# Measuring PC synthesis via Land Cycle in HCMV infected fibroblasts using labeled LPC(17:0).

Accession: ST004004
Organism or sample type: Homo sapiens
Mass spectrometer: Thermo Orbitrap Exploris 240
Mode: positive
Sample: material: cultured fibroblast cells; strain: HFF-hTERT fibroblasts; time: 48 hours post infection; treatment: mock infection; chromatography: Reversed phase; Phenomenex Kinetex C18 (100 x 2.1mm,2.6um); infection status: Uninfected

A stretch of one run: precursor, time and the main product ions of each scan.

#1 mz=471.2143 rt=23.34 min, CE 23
30-100%: 202.089; 471.214. 10-30%: 61.916; 95.064; 123.860; 123.911; 141.057; 214.256; 228.961; 265.236; 318.094; 375.881.

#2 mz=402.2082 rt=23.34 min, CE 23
30-100%: 54.920; 64.957; 111.009; 200.931; 228.976; 317.315; 318.813.

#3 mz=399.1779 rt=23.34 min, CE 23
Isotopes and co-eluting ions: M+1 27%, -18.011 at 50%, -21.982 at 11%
30-100%: 399.177. 0-10%: 141.167; 156.106; 228.972; 380.423.

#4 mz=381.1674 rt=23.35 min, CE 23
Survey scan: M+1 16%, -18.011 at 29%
30-100%: 381.167. 0-10%: 54.107; 56.665; 57.339; 58.619; 63.359; 65.448; 71.967; 80.219; 111.417; 228.964; 303.556; 340.627.

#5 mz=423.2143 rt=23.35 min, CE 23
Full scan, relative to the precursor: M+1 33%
30-100%: 423.214. 10-30%: 202.089. 0-10%: 55.502; 65.472; 92.274; 228.969.

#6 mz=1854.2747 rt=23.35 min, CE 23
30-100%: 170.985; 220.191; 221.422; 300.772; 624.223; 748.058; 781.469; 1088.732; 1092.798; 1176.938; 1289.083.

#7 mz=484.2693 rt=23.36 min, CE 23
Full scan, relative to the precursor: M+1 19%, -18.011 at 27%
30-100%: 127.167; 181.176; 202.066; 228.959; 484.275. 10-30%: 93.043; 101.984; 262.996.

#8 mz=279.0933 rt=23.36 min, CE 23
30-100%: 279.093. 0-10%: 62.630; 70.963; 71.060; 78.716; 87.667; 101.217; 172.674.

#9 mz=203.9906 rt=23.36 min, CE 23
30-100%: 202.089; 203.991. 10-30%: 46.054; 85.869; 196.842.

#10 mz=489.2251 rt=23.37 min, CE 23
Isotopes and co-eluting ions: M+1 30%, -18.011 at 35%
30-100%: 489.225. 0-10%: 62.076; 143.175; 202.089; 400.983; 418.997.

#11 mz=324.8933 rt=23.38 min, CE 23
30-100%: 56.970; 202.089; 241.113; 256.905; 268.057.

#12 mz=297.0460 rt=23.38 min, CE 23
30-100%: 50.471; 67.756; 68.859; 76.325; 86.156; 89.068; 93.232; 128.193; 211.657; 211.670; 225.737; 265.571; 297.047.

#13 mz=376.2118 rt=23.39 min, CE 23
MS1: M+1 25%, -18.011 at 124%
30-100%: 54.596; 57.618; 58.460; 58.714; 63.828; 65.769; 73.198; 80.907; 87.788; 101.680; 119.836; 228.963.

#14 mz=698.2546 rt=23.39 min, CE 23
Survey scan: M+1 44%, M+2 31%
30-100%: 104.886; 111.869; 193.834; 196.033; 221.084; 228.965; 237.928; 295.103; 345.389; 352.355; 369.122; 394.382.

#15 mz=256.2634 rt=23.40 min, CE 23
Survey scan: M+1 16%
30-100%: 256.263. 0-10%: 228.967.

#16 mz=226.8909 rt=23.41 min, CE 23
30-100%: 64.794; 77.230; 115.708; 138.299; 186.641; 219.506; 226.891.

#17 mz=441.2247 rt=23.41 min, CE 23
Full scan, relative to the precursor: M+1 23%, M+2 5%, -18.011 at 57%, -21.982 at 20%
30-100%: 441.224. 0-10%: 78.982; 99.923; 101.070; 157.207.

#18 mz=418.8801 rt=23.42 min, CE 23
30-100%: 61.085; 80.935; 202.089; 285.720; 371.336; 395.901.

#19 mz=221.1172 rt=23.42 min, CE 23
30-100%: 90.977; 221.117. 0-10%: 104.068; 105.898; 113.041; 128.162; 131.866.

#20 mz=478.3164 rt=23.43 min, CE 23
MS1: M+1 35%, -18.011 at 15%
30-100%: 202.078; 228.965. 10-30%: 88.978; 90.019; 136.041; 202.068; 211.150; 250.842; 307.298; 346.681; 431.774.

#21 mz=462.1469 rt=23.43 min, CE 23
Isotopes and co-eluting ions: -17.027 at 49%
30-100%: 202.078. 10-30%: 88.896; 113.086; 228.964; 254.939; 422.141.

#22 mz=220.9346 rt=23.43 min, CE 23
30-100%: 90.977; 202.078. 10-30%: 77.058; 88.935; 130.031; 186.829.

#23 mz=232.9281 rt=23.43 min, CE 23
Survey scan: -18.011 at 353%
30-100%: 202.078. 10-30%: 63.934; 81.956; 116.914; 124.893; 148.913; 187.022; 203.084; 228.970.

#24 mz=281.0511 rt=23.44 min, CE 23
30-100%: 202.078; 281.051. 10-30%: 98.130; 154.851; 228.964.

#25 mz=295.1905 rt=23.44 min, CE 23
30-100%: 164.921; 202.078; 228.966. 10-30%: 79.059; 82.891; 135.066; 175.175.

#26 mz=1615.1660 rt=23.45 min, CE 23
30-100%: 202.077. 10-30%: 356.513; 391.056; 476.350; 662.315; 729.904; 1454.893.

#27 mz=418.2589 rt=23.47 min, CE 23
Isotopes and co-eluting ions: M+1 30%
30-100%: 55.550; 57.483; 58.587; 67.362; 69.938; 92.566; 228.961; 228.973; 281.360; 328.414.

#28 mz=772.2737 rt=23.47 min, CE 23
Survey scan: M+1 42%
30-100%: 107.967; 111.098; 127.066; 193.845; 204.207; 220.836; 228.966; 359.399; 466.304; 677.953; 718.358.

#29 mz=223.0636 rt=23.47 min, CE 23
30-100%: 223.064. 10-30%: 85.998; 107.992; 126.109.

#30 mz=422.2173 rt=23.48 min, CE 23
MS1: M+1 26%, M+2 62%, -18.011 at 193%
30-100%: 75.182; 75.491; 131.208; 226.417; 228.964; 239.553; 270.822; 344.247.

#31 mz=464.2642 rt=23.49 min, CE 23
30-100%: 58.929; 73.021; 113.023; 121.998; 140.015; 228.969; 250.736; 261.875; 288.112; 327.326.

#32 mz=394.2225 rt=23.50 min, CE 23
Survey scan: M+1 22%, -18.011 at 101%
30-100%: 80.940; 85.073; 202.010; 228.967; 229.934.

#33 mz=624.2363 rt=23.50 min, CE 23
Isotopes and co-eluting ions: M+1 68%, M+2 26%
30-100%: 70.969; 83.117; 84.926; 84.961; 131.889; 168.104; 228.963; 286.916; 447.473; 601.087.

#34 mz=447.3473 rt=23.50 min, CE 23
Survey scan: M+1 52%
30-100%: 64.957; 70.053; 73.047; 87.993; 363.087; 429.146; 431.060.

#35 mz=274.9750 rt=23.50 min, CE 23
30-100%: 75.060.

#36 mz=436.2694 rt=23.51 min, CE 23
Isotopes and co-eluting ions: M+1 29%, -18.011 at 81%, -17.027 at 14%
30-100%: 64.984; 204.210; 222.772; 228.970; 391.912; 434.294.

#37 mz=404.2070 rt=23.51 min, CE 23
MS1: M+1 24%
30-100%: 168.205; 228.965. 10-30%: 92.092; 390.685.

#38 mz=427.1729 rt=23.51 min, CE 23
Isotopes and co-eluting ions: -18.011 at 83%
30-100%: 427.173. 10-30%: 67.041; 71.885; 76.067; 119.152; 235.255; 263.927.

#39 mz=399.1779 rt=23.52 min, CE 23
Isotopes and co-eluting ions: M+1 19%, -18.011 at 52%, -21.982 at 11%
30-100%: 399.178. 0-10%: 51.934; 60.040; 119.977; 161.912; 203.007; 228.970.

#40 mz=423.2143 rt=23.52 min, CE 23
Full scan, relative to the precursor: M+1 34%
30-100%: 423.214. 10-30%: 228.968. 0-10%: 88.978; 99.853; 165.800; 217.850; 345.301; 390.977.

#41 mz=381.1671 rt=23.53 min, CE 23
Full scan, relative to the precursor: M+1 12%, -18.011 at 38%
30-100%: 381.167. 10-30%: 228.967. 0-10%: 164.877; 327.924.

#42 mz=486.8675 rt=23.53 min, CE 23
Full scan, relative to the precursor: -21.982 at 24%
30-100%: 202.089; 228.960; 228.975. 10-30%: 55.064; 131.932; 137.147; 226.814; 265.233.

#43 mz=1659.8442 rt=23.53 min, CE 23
30-100%: 164.092; 174.022; 213.183; 228.966; 375.298; 432.254; 537.810; 554.248; 858.965; 1082.029; 1126.340.

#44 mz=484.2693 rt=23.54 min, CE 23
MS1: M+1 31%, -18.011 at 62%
30-100%: 57.876; 63.182; 63.749; 67.859; 97.197; 108.318; 130.347; 148.812; 202.089; 251.549; 484.275. 10-30%: 93.341.

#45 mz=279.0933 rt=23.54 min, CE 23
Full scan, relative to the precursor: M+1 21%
30-100%: 279.093. 10-30%: 228.970. 0-10%: 82.033; 196.115.

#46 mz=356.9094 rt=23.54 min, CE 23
30-100%: 228.960; 255.218; 287.006; 305.336.

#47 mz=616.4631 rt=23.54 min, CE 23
30-100%: 121.018; 228.959; 228.972; 285.335; 318.977; 493.878.

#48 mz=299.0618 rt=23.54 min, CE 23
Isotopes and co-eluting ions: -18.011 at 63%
30-100%: 51.899; 109.039; 130.030; 225.127; 240.104; 293.885.

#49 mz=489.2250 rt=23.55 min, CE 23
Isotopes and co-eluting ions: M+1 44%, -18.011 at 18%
30-100%: 489.225. 0-10%: 54.940; 100.138; 148.825; 242.292; 452.842.

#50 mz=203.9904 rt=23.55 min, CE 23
30-100%: 202.089; 203.990. 10-30%: 179.122.

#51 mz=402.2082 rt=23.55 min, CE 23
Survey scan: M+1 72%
30-100%: 151.096; 179.931; 202.089; 206.896; 220.908; 228.968; 272.730; 330.712.

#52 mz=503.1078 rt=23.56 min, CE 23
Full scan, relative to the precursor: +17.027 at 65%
30-100%: 202.089; 281.051; 299.062; 415.036. 10-30%: 90.012; 130.871; 277.304; 324.058; 357.326; 461.812.

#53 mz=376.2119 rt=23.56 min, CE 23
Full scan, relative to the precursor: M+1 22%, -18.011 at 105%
30-100%: 76.080; 88.978; 99.898; 228.959; 228.971; 298.078; 335.857; 349.214.

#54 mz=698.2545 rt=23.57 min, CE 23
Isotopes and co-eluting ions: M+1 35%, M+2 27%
30-100%: 92.001; 103.131; 108.134; 295.101; 295.177; 369.122; 420.873; 557.142; 562.114.

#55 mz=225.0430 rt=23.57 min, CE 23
30-100%: 148.823; 225.043.

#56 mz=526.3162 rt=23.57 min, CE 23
30-100%: 65.341; 68.288; 92.938; 134.593; 202.089; 393.676.

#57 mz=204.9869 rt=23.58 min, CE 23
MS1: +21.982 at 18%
30-100%: 204.987. 10-30%: 101.852; 163.797; 179.204.

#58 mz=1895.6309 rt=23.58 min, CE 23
30-100%: 202.089; 237.742; 246.764; 292.909; 322.179; 552.112; 1100.949.

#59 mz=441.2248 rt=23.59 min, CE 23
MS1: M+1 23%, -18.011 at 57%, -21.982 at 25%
30-100%: 441.225. 0-10%: 142.012; 192.167; 202.089; 234.756; 258.317.

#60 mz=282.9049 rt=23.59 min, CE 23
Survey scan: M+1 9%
30-100%: 76.998; 202.089; 228.962.

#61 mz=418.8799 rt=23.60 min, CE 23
30-100%: 67.018; 86.118; 87.085; 91.929; 186.113; 202.089; 228.968; 300.206; 309.685; 330.069; 350.894.

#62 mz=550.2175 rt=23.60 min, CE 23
30-100%: 69.528; 80.399; 88.854; 97.799; 134.535; 155.115; 228.966; 256.419; 355.564.

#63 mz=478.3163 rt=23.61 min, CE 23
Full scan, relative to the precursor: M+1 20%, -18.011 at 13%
30-100%: 81.082; 88.010; 228.963; 450.273; 471.134.

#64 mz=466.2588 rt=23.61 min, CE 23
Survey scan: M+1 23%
30-100%: 270.119; 287.826; 311.280; 380.847.

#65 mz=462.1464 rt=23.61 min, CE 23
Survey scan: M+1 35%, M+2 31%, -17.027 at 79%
30-100%: 50.742; 52.844; 66.196; 84.031; 213.892; 326.280; 394.592.

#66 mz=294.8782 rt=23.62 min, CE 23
30-100%: 51.039; 72.014; 149.021; 164.921; 228.968; 279.294; 285.288.

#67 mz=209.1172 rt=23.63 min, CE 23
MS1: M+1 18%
30-100%: 135.080; 209.117.

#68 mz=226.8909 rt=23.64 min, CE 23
30-100%: 59.567; 72.387; 101.023; 105.975; 148.943.

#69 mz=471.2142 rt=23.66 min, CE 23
30-100%: 228.966; 471.214. 10-30%: 64.070; 202.089; 266.188; 346.073; 404.080.

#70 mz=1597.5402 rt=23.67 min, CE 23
30-100%: 160.999; 161.071; 282.227; 416.652; 570.030; 624.223; 703.239; 739.319; 883.186; 1352.731.

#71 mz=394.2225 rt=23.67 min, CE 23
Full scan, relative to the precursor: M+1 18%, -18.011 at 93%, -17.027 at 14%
30-100%: 83.998; 102.898; 318.793; 363.790.

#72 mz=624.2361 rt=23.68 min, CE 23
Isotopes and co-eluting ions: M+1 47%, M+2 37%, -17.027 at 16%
30-100%: 71.002; 77.052; 120.875; 155.023; 157.054; 161.059; 198.850; 228.959; 228.972; 375.807; 470.066; 504.961; 542.045; 542.283.

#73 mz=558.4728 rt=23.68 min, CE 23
30-100%: 63.950; 103.961; 106.873; 134.955; 191.945; 212.040; 228.969; 284.255; 439.813.

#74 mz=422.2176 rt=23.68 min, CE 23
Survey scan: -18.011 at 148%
30-100%: 202.077. 10-30%: 57.966; 58.948; 72.072; 92.858; 103.969; 121.021; 228.962; 232.956; 237.936; 279.095; 363.791; 366.905.

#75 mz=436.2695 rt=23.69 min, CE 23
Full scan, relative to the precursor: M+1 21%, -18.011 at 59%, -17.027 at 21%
30-100%: 202.078. 10-30%: 70.033; 156.189; 175.095; 176.209; 228.970; 254.090; 344.070; 421.018; 421.781.

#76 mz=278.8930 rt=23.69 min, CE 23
30-100%: 202.078. 10-30%: 63.996; 117.861; 228.969; 235.230.

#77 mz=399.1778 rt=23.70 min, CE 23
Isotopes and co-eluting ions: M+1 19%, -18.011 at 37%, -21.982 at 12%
30-100%: 399.178. 10-30%: 202.078. 0-10%: 162.947; 184.935; 220.942; 228.968.

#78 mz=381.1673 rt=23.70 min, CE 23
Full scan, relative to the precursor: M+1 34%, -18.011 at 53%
30-100%: 202.078; 381.167. 10-30%: 228.958. 0-10%: 62.033; 69.918; 94.894; 203.084; 228.972; 237.159; 299.720; 308.349.

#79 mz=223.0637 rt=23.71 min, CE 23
30-100%: 202.078; 223.064. 10-30%: 53.937; 206.226.

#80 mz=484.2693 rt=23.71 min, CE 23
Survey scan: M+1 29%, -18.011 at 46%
30-100%: 202.078; 228.970. 10-30%: 84.983; 192.878; 228.957; 240.816; 248.142; 431.085; 484.271.

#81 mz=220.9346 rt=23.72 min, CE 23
30-100%: 90.977; 202.078. 10-30%: 94.978; 216.118.

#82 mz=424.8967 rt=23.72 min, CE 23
30-100%: 202.078. 10-30%: 56.034; 230.223; 318.216.

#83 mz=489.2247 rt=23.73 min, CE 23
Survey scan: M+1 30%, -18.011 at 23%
30-100%: 489.225. 10-30%: 228.969. 0-10%: 98.114; 116.025; 172.865; 224.131; 459.860.

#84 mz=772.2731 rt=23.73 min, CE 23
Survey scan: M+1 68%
30-100%: 80.948; 228.959; 228.975. 10-30%: 129.002; 146.051; 275.745; 295.102; 335.042; 500.952.

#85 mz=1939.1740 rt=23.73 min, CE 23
30-100%: 228.966. 10-30%: 154.043; 162.684; 162.744; 171.109; 196.806; 715.957; 899.210.

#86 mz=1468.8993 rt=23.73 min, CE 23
30-100%: 220.127; 279.032; 335.782; 367.754; 804.894; 804.994; 1146.981.

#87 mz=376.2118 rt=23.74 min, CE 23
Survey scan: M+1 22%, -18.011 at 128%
30-100%: 60.326; 64.746; 68.243; 71.287; 72.307; 108.656; 116.930; 133.609; 207.319; 228.963.

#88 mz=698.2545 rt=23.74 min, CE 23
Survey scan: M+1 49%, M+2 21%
30-100%: 107.967; 107.987; 221.084; 228.965; 239.095; 279.001; 295.103; 334.175; 355.141; 369.122; 579.221.

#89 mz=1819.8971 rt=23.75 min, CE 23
30-100%: 228.957; 228.972. 10-30%: 202.089; 405.022; 452.557; 1349.177.

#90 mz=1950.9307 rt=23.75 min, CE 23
30-100%: 182.489; 302.389; 415.041; 535.601; 821.916; 912.874; 1680.166.

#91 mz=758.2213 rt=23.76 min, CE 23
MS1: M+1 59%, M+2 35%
30-100%: 281.051; 299.062; 355.070; 359.028; 415.037; 429.089; 503.108. 10-30%: 149.045; 202.089; 221.085; 225.044; 239.095; 341.018; 758.224.
